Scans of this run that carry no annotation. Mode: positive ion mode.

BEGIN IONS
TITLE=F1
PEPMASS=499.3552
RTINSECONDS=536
87.060 6
105.079 6
123.041 5
145.049 5
149.062 5
151.074 5
160.114 5
165.849 5
176.068 6
209.115 6
223.094 6
236.072 6
280.167 5
283.270 5
302.209 5
334.940 6
335.218 41
335.259 7
335.783 6
336.217 9
352.326 5
372.219 6
386.279 5
387.226 9
389.207 5
418.285 5
482.437 5
499.359 100
END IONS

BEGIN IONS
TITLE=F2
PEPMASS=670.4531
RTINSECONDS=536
87.047 18
105.055 21
117.089 34
153.150 20
157.107 20
177.122 16
181.134 16
186.124 40
203.125 19
215.144 43
232.139 18
273.180 30
284.814 17
291.224 16
307.976 18
324.183 18
331.225 16
333.226 19
371.226 17
389.250 22
391.260 18
393.679 18
404.224 35
563.387 32
607.422 23
621.409 17
668.620 18
670.458 100
END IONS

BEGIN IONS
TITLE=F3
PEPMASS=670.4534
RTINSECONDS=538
117.091 23
157.101 41
175.132 21
186.122 34
215.145 36
235.159 22
244.166 48
302.261 20
308.151 20
311.280 20
331.231 25
332.179 20
344.208 22
360.986 25
361.208 60
389.268 19
435.282 22
465.335 20
505.325 31
563.381 33
564.386 20
607.434 57
611.284 20
615.247 22
641.472 22
667.467 28
668.616 20
670.452 100
END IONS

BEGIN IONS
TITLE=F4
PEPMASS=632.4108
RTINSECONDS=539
145.096 4
234.146 4
247.099 4
250.180 6
290.135 5
290.167 5
301.210 6
308.141 4
349.143 4
387.155 4
442.271 4
460.265 24
461.268 6
463.224 8
518.269 8
519.292 4
520.286 20
521.287 5
523.240 4
570.357 4
572.391 20
573.390 5
574.392 4
576.382 8
627.930 5
629.409 7
630.396 7
632.412 100
END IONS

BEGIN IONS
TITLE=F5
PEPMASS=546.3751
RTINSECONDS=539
123.076 6
132.099 6
137.060 6
139.033 6
177.008 7
193.139 6
196.095 6
202.129 6
225.071 14
232.154 6
234.149 6
250.180 6
258.150 8
273.213 6
304.151 6
305.914 6
320.107 15
322.155 9
332.268 7
378.221 14
434.244 27
435.249 13
436.220 7
437.211 13
489.325 7
543.372 11
544.351 8
546.372 100
END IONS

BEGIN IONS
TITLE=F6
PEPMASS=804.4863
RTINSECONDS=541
107.970 12
121.063 9
140.070 25
141.099 13
144.105 9
156.157 11
173.090 9
177.109 10
184.886 11
242.283 11
267.041 10
272.205 12
328.154 10
345.143 11
378.190 13
379.240 11
417.103 10
441.263 10
685.430 18
743.477 9
744.463 16
745.460 10
747.443 13
748.568 10
763.408 10
801.068 10
801.498 22
804.490 100
END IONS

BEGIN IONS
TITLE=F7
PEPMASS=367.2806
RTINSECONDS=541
87.103 19
91.050 20
95.079 24
134.125 14
149.147 17
184.886 19
185.885 21
188.073 19
190.082 21
193.880 32
197.060 13
209.087 19
232.142 24
239.139 15
255.176 19
319.213 16
323.243 20
324.325 100
324.366 23
325.328 40
326.295 13
326.999 17
327.222 23
349.332 22
351.215 15
363.738 27
365.168 20
END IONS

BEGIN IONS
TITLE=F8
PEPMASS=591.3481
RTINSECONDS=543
58.015 13
182.053 14
188.111 15
204.200 13
221.130 15
235.129 51
244.130 13
245.153 15
250.070 13
251.090 15
263.064 15
263.127 49
281.137 49
286.140 14
293.168 23
297.195 13
304.149 20
322.162 20
350.159 26
355.205 14
363.139 18
363.260 14
419.204 19
429.310 13
531.335 20
531.382 14
532.334 16
591.348 100
END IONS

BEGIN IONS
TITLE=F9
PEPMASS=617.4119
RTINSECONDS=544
83.996 16
133.107 17
148.071 17
159.027 16
219.183 17
228.080 16
239.094 27
249.910 16
251.139 30
254.846 19
255.075 16
257.155 16
267.773 17
285.150 24
295.134 17
334.123 21
383.148 18
418.271 20
418.940 16
445.273 26
463.284 16
487.269 17
505.283 37
506.285 18
507.288 16
557.394 34
615.582 42
617.416 100
END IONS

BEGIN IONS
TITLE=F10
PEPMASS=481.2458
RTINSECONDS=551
91.056 12
113.099 11
131.084 13
143.135 11
159.082 23
190.082 12
194.995 13
200.865 16
210.094 11
218.190 16
221.163 15
228.126 15
275.083 15
285.163 12
287.161 11
305.262 13
339.175 11
347.295 13
351.774 12
372.319 12
425.184 36
426.196 20
435.300 11
440.279 11
478.163 17
478.308 12
479.384 18
481.249 100
END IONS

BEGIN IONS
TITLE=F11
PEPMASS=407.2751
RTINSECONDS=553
119.085 8
177.122 15
183.027 30
183.187 10
184.035 8
185.036 9
193.117 9
213.947 10
214.252 10
230.999 7
236.249 11
256.298 7
264.737 8
266.171 8
269.115 15
269.141 9
286.824 12
290.130 9
295.149 100
296.146 22
296.174 6
327.301 10
340.171 9
360.386 14
403.170 7
405.172 12
405.344 13
407.279 29
END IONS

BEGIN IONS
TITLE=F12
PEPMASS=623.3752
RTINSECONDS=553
80.959 15
95.085 9
125.016 10
147.076 10
161.058 16
193.133 10
194.104 13
195.100 11
209.076 9
209.098 10
239.090 35
283.119 10
291.157 11
313.160 13
335.297 11
360.654 10
381.193 10
410.288 19
414.217 10
421.249 17
452.293 10
456.246 12
463.309 13
540.009 10
541.410 10
563.361 16
621.355 18
623.373 100
END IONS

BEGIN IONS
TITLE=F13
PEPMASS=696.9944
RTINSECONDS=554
87.045 20
99.078 21
117.091 55
175.130 28
175.151 18
186.123 100
187.125 19
215.145 33
216.153 22
224.170 30
233.178 34
244.163 22
273.181 28
306.242 18
334.165 19
335.257 19
352.173 40
353.177 26
367.268 27
389.248 22
447.292 25
464.808 17
487.321 17
604.413 24
607.391 18
663.456 27
664.455 22
694.431 35
END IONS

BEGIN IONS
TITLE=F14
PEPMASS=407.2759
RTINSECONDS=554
97.098 8
109.101 13
119.082 12
149.016 11
161.126 12
172.105 15
183.022 24
184.888 11
215.135 8
253.214 11
285.157 9
286.003 6
287.144 7
295.087 7
295.151 100
296.148 11
297.157 11
304.172 11
321.180 10
325.853 12
361.315 9
361.342 9
405.180 8
407.274 22
END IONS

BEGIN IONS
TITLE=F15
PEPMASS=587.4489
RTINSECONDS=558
111.082 13
117.099 11
173.074 13
180.215 13
203.097 10
213.107 10
219.107 12
226.178 11
232.185 11
238.101 12
249.128 10
271.147 10
282.812 10
301.215 11
306.085 10
319.054 11
322.161 16
401.212 11
451.266 10
457.283 11
478.243 21
504.453 12
521.347 12
541.281 11
584.490 10
584.913 10
585.389 21
587.450 100
END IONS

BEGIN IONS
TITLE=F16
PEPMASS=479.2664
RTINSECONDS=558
105.006 8
109.102 7
143.071 6
170.082 7
190.123 6
191.073 5
192.982 5
193.076 7
194.091 6
212.811 7
227.205 9
232.142 6
241.201 7
278.811 9
291.106 7
306.242 5
334.290 6
335.910 6
341.158 5
347.240 9
366.180 6
377.307 6
402.225 7
405.245 5
417.225 6
424.071 5
437.297 5
479.269 100
END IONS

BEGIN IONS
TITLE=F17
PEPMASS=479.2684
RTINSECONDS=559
109.101 8
134.033 11
143.085 9
162.908 6
184.889 7
199.097 10
211.156 10
222.151 10
253.072 13
256.257 7
283.190 6
290.096 8
302.196 8
311.974 7
338.337 6
346.155 7
346.189 7
349.199 6
351.062 9
353.125 8
353.218 9
365.222 9
369.249 7
413.292 11
441.318 8
446.251 9
447.297 8
479.267 100
END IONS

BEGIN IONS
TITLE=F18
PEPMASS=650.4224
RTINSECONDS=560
102.075 13
154.124 14
184.068 14
192.110 17
236.084 19
253.268 15
275.080 16
284.218 14
299.172 13
310.165 14
334.165 16
344.170 18
380.231 15
396.267 34
441.080 14
456.300 17
530.375 14
538.306 14
568.419 30
568.547 15
569.424 15
569.496 14
590.400 100
591.404 32
592.408 26
593.385 16
648.399 15
650.420 95
END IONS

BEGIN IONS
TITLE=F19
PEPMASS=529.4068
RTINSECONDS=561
78.876 9
126.105 14
164.919 9
165.055 11
167.070 11
175.053 11
177.072 10
178.121 10
182.150 13
184.891 9
185.082 47
193.043 9
211.056 11
213.076 9
254.174 11
257.273 16
283.257 9
301.098 11
313.028 11
313.295 9
335.236 10
403.262 11
413.300 10
416.280 11
418.213 9
477.294 9
527.396 10
529.405 100
END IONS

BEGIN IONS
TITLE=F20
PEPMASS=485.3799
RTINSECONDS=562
117.020 3
134.024 4
151.074 3
176.071 3
179.067 3
184.889 4
197.077 5
199.136 3
203.117 4
219.054 3
236.130 3
248.091 3
284.825 4
291.140 4
336.048 3
341.155 5
373.199 4
374.162 3
374.766 3
377.206 3
385.748 4
400.127 3
411.391 3
460.372 4
461.984 3
483.276 3
483.473 3
485.381 100
END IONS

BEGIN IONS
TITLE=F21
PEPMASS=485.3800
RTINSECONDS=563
121.045 9
125.094 7
179.067 6
184.883 7
218.090 9
221.976 9
222.848 7
225.076 9
227.088 7
234.127 7
254.300 9
261.940 8
265.144 8
270.195 6
274.134 7
292.226 8
333.081 6
335.268 10
342.305 9
355.032 8
371.157 7
377.182 8
406.979 7
421.414 6
434.279 6
455.312 6
483.476 7
485.377 100
END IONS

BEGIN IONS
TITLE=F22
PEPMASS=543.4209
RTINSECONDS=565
105.034 10
153.057 10
157.051 12
179.072 13
180.074 10
183.068 11
185.081 10
201.076 11
210.051 10
221.084 10
226.082 10
226.139 12
229.072 12
239.121 10
246.069 11
252.879 12
258.132 15
259.090 11
268.186 10
277.139 10
324.243 12
341.136 12
432.281 10
472.269 12
473.242 11
483.390 11
540.698 10
543.424 100
END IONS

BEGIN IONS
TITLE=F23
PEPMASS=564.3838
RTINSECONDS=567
82.066 14
93.072 13
109.096 16
169.080 13
196.134 16
212.125 16
240.130 14
258.133 16
259.132 20
299.312 24
308.140 13
310.251 15
322.197 25
352.246 21
370.254 100
371.264 22
372.262 15
392.239 97
452.257 27
482.290 14
482.381 67
483.384 28
504.362 76
505.370 23
506.365 23
525.304 20
561.367 14
564.382 69
END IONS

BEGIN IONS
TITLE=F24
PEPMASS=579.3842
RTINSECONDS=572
153.108 6
157.122 7
184.888 12
299.271 6
309.195 7
310.237 6
337.974 8
348.173 7
353.012 7
353.126 7
356.138 6
364.291 7
405.255 7
421.213 8
425.208 7
449.249 9
465.243 22
466.246 13
467.256 24
467.330 6
496.412 7
505.311 6
507.322 7
518.380 8
537.313 7
575.730 7
577.367 62
579.385 100
END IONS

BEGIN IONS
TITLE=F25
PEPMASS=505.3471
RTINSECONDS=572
116.024 11
121.064 8
123.114 12
179.090 9
184.883 8
221.153 7
227.144 9
252.869 8
283.303 8
285.109 8
288.179 9
320.984 8
330.957 8
335.024 8
353.958 9
366.099 11
386.262 10
387.287 8
391.212 13
393.226 17
400.245 8
413.177 8
421.307 7
422.458 7
463.372 9
503.284 17
503.334 22
505.344 100
END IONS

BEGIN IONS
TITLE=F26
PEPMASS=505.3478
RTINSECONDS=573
82.946 11
89.056 9
95.085 8
130.162 9
148.899 10
149.026 14
169.157 10
173.053 8
174.137 9
187.106 14
193.103 9
193.147 11
210.094 9
248.773 9
261.079 8
261.216 8
281.096 14
301.218 8
363.169 9
373.220 8
376.314 8
389.175 11
391.083 9
391.217 14
393.223 34
503.271 22
503.333 38
505.344 100
END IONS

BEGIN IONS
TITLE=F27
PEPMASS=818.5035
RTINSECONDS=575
138.093 9
157.081 16
158.118 8
159.149 9
161.058 9
162.051 8
167.034 10
283.255 9
344.205 9
395.183 9
398.982 8
442.282 8
461.291 8
500.336 8
599.181 9
617.503 20
618.513 8
685.432 26
686.436 8
687.432 12
756.475 9
756.568 9
757.483 19
758.499 10
759.468 12
761.442 10
816.495 15
818.508 100
END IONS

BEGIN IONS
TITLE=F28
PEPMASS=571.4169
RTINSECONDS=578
86.096 9
87.097 8
118.087 8
132.103 11
145.068 9
151.074 13
161.131 11
163.111 8
177.088 8
178.094 8
181.048 15
193.111 8
203.068 8
219.136 8
221.042 8
225.113 11
238.138 8
239.060 10
253.072 10
256.196 15
271.137 8
288.192 9
312.300 8
313.101 8
348.177 8
435.311 8
463.231 9
571.415 100
END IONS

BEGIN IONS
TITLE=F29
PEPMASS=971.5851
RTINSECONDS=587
157.117 17
165.047 16
173.985 17
259.168 72
260.173 28
309.128 16
312.202 17
321.978 17
374.104 21
376.985 17
439.302 22
475.454 18
529.372 17
560.392 38
617.538 17
677.378 18
685.800 16
686.442 18
733.448 16
736.536 21
804.520 17
898.519 18
899.524 17
938.580 46
939.583 20
967.619 27
968.645 17
971.584 100
END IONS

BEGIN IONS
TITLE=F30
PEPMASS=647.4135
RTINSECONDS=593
118.082 9
184.079 10
233.155 10
234.154 9
234.182 9
235.133 36
260.163 18
263.133 21
281.136 38
282.153 11
288.163 9
305.206 9
358.246 9
380.189 9
413.268 21
414.279 9
420.170 9
449.267 9
473.323 10
475.262 22
535.282 9
538.337 13
585.416 17
587.396 10
589.399 10
645.441 50
645.550 9
647.419 100
END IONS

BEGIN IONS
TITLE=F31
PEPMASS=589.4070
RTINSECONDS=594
135.114 9
153.079 9
160.074 9
170.004 11
176.031 10
193.114 9
195.103 9
197.074 11
199.129 100
199.159 11
211.231 9
223.097 11
226.118 10
245.114 9
268.141 9
286.141 24
287.146 9
348.133 9
360.270 9
378.230 9
406.226 12
413.266 12
434.294 19
435.279 9
462.278 10
478.246 9
507.293 9
587.544 15
END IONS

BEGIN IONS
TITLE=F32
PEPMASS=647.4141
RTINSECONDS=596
193.098 10
207.137 11
235.131 28
251.097 9
251.120 9
263.127 15
281.138 19
306.132 14
343.212 9
348.207 9
363.201 9
364.231 10
475.261 14
486.348 13
492.327 13
535.283 21
536.280 10
538.335 18
586.401 11
587.383 10
589.404 11
604.455 9
644.415 13
645.404 10
645.441 15
645.482 12
645.524 10
647.414 100
END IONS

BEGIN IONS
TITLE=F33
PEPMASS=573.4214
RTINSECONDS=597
149.061 5
169.050 11
177.094 8
195.064 8
202.124 11
219.114 6
230.114 5
237.151 6
241.073 7
247.103 28
248.091 11
248.118 6
249.092 5
265.121 5
306.199 6
331.235 13
349.173 9
359.229 13
377.185 5
377.238 11
400.248 9
460.266 14
461.295 36
462.300 7
512.370 10
513.366 5
570.459 5
573.422 100
END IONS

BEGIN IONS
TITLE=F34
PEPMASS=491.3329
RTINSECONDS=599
51.018 9
111.044 11
145.049 10
152.080 12
179.035 11
179.107 9
220.135 12
249.122 10
259.132 9
265.060 17
321.123 20
331.208 10
344.264 9
357.201 9
362.230 9
376.248 9
378.233 11
379.206 43
379.258 9
380.214 20
429.363 10
432.458 11
434.433 10
445.344 9
459.351 13
462.393 9
488.424 11
491.332 100
END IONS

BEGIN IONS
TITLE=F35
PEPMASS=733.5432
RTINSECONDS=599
49.016 7
89.060 7
99.078 6
116.080 9
233.167 8
261.181 6
281.133 6
288.194 8
315.134 7
341.184 6
341.224 7
363.256 8
369.191 7
400.245 6
410.983 6
411.209 7
460.382 6
485.322 7
561.313 7
561.367 8
572.396 7
591.531 9
629.436 9
675.446 8
731.485 10
731.535 9
731.646 6
733.540 100
END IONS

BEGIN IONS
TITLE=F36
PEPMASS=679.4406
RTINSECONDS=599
63.052 11
165.051 11
208.101 11
239.086 19
244.166 11
255.087 18
313.160 14
353.207 13
354.242 12
409.763 11
477.317 39
487.313 13
495.262 30
495.819 12
551.326 40
552.336 25
565.301 16
577.456 24
604.633 14
607.389 47
608.394 30
619.418 14
637.465 13
642.450 11
663.447 39
664.455 19
677.417 87
679.435 100
END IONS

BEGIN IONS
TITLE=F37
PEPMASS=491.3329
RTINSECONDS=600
96.134 14
109.101 12
125.060 15
129.083 18
131.167 20
162.051 13
163.075 15
167.080 12
231.776 13
242.833 12
267.087 20
280.180 13
307.230 19
310.308 12
318.233 15
321.208 15
321.241 12
377.185 12
379.207 35
380.224 14
380.273 19
433.381 13
437.305 12
445.751 12
488.850 14
489.302 12
489.331 21
491.334 100
END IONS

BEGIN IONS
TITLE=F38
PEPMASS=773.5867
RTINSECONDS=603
88.113 11
90.063 11
115.073 11
117.101 15
118.097 15
138.137 11
175.135 20
185.121 12
198.119 10
214.136 10
233.170 11
263.090 10
267.152 10
273.190 14
274.213 10
346.170 11
364.272 12
423.293 11
430.274 11
447.292 12
477.381 11
490.266 10
511.357 21
569.438 10
596.634 13
662.763 11
664.502 16
773.585 100
END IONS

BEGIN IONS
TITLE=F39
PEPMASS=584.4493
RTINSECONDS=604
69.935 18
81.888 16
117.095 16
125.023 15
132.100 18
142.048 16
147.173 17
149.059 24
156.066 47
158.964 23
184.060 100
185.061 22
187.147 16
211.059 48
211.089 17
212.125 42
234.203 15
258.136 26
268.185 22
284.264 15
296.182 18
314.208 27
361.315 16
370.261 26
500.385 25
528.409 16
581.377 25
582.370 20
END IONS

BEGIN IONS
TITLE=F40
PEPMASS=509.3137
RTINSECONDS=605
58.019 21
60.081 25
89.056 29
108.090 21
121.065 25
132.104 24
133.081 20
135.119 25
137.063 29
149.020 20
151.037 27
154.131 24
165.056 23
177.111 30
184.886 26
195.122 25
200.192 28
253.287 21
263.196 21
368.332 23
410.411 23
417.358 22
457.276 22
467.326 21
490.429 24
491.433 21
507.333 49
509.318 100
END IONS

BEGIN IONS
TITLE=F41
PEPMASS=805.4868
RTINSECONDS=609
132.104 10
149.058 14
163.113 8
186.123 9
214.138 10
233.176 9
273.134 8
323.180 11
343.342 8
360.231 9
365.204 10
415.174 49
416.178 20
417.181 28
471.235 100
527.298 82
528.303 26
529.300 9
563.232 29
564.233 9
564.273 10
581.234 20
582.242 10
582.337 9
619.289 18
693.381 9
731.411 9
802.542 11
END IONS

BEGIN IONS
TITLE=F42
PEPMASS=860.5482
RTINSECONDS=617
108.057 9
139.101 10
175.146 11
176.068 8
186.117 9
215.149 9
218.177 8
244.201 9
349.257 14
360.186 17
379.169 13
380.669 11
416.226 11
427.150 10
434.250 11
688.466 10
691.442 13
693.518 9
695.726 8
756.310 12
797.346 9
800.534 11
804.518 11
850.608 8
856.575 13
857.582 18
858.522 18
860.550 100
END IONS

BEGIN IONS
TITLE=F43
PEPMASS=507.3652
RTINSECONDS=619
95.087 10
109.107 10
135.114 10
139.069 13
153.050 11
176.076 11
184.889 8
213.020 12
230.112 10
242.115 12
243.143 8
263.083 9
264.123 9
306.033 11
320.988 10
339.336 8
343.664 10
395.247 19
420.880 13
455.461 10
459.381 9
461.412 11
465.301 14
469.354 9
472.196 10
504.454 13
505.355 14
507.368 100
END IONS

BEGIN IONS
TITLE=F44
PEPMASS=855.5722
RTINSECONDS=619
97.067 8
135.101 8
164.006 8
175.131 13
188.231 8
215.138 9
225.745 8
267.136 8
283.826 9
293.168 9
299.179 8
320.251 8
361.184 8
373.198 8
415.220 30
417.026 8
421.251 18
433.234 9
434.245 11
462.860 8
490.300 11
691.440 17
798.521 10
852.532 8
852.954 8
853.517 10
853.582 11
855.568 100
END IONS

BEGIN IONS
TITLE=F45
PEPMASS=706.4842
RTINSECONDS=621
186.126 9
204.123 9
253.774 9
260.163 11
288.108 14
322.163 14
339.313 9
345.186 10
366.229 10
400.228 10
480.369 10
495.261 12
506.334 13
512.354 9
535.335 20
594.347 14
624.481 21
646.468 54
647.457 13
648.465 18
663.492 9
687.310 9
702.512 16
703.443 10
703.540 11
704.453 13
704.492 12
706.480 100
END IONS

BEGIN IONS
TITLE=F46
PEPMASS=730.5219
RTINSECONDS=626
76.898 16
107.966 12
117.090 13
175.038 13
175.134 17
176.066 12
185.993 12
189.088 13
195.078 15
242.282 16
289.098 14
332.146 13
411.378 12
446.738 12
586.952 13
591.382 12
602.441 20
616.388 20
618.404 13
619.410 14
685.435 26
686.433 35
687.442 13
727.465 25
727.964 23
728.495 44
728.981 12
730.516 100
END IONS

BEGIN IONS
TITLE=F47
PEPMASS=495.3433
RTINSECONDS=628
79.057 12
109.064 12
132.115 13
135.043 12
172.074 11
175.149 11
181.050 29
203.023 11
225.082 10
226.079 13
236.289 12
242.279 10
242.845 11
271.083 10
292.182 10
296.804 11
311.291 10
317.174 9
326.130 10
327.243 10
383.218 27
401.419 9
426.834 12
437.250 15
443.320 10
459.444 9
493.546 14
495.340 100
END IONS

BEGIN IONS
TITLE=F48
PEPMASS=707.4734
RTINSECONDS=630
109.103 7
157.114 9
166.095 7
184.065 7
206.051 7
215.164 7
221.119 7
228.075 7
255.227 7
262.178 8
288.190 7
352.207 7
368.226 7
382.221 10
388.294 7
429.282 8
438.296 8
512.361 9
595.353 9
607.388 15
608.393 7
608.421 8
646.462 17
663.458 31
664.456 8
705.452 36
705.516 14
707.476 100
END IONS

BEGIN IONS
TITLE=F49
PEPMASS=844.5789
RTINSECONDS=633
86.100 19
115.088 22
117.092 38
153.092 20
175.137 25
186.124 15
200.125 15
206.134 17
214.162 15
215.146 19
228.823 18
233.174 31
244.168 16
264.178 15
273.193 17
297.103 15
331.223 16
341.118 15
360.243 15
372.154 16
513.396 15
745.021 16
814.583 16
831.636 16
841.601 16
842.082 17
842.603 23
844.578 100
END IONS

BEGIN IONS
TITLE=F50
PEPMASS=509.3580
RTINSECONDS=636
151.040 11
176.068 8
211.216 9
233.173 8
238.212 8
277.740 8
283.173 8
283.353 8
285.114 12
290.106 8
310.021 10
313.386 10
330.192 8
343.199 8
344.932 8
381.332 9
386.196 8
397.235 27
443.290 11
458.307 9
462.859 9
469.322 13
470.344 12
473.267 9
506.321 8
507.331 12
507.380 8
509.359 100
END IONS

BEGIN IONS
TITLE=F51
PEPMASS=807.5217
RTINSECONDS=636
131.096 8
203.122 9
247.091 14
260.161 8
260.186 8
265.104 9
284.808 8
289.125 8
306.127 9
309.088 8
311.109 23
311.152 8
328.190 8
367.178 14
391.262 19
407.223 8
505.324 8
518.819 9
635.366 9
649.422 10
679.535 8
705.540 11
747.496 10
748.334 8
803.549 9
804.545 13
805.508 35
807.522 100
END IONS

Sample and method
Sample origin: Pseudomonas aeruginosa
Acquired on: maXis
Preparation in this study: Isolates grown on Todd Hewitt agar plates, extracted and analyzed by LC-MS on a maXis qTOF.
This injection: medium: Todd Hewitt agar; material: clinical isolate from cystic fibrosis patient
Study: CF Strains Todd Hewitt Agar
Accession: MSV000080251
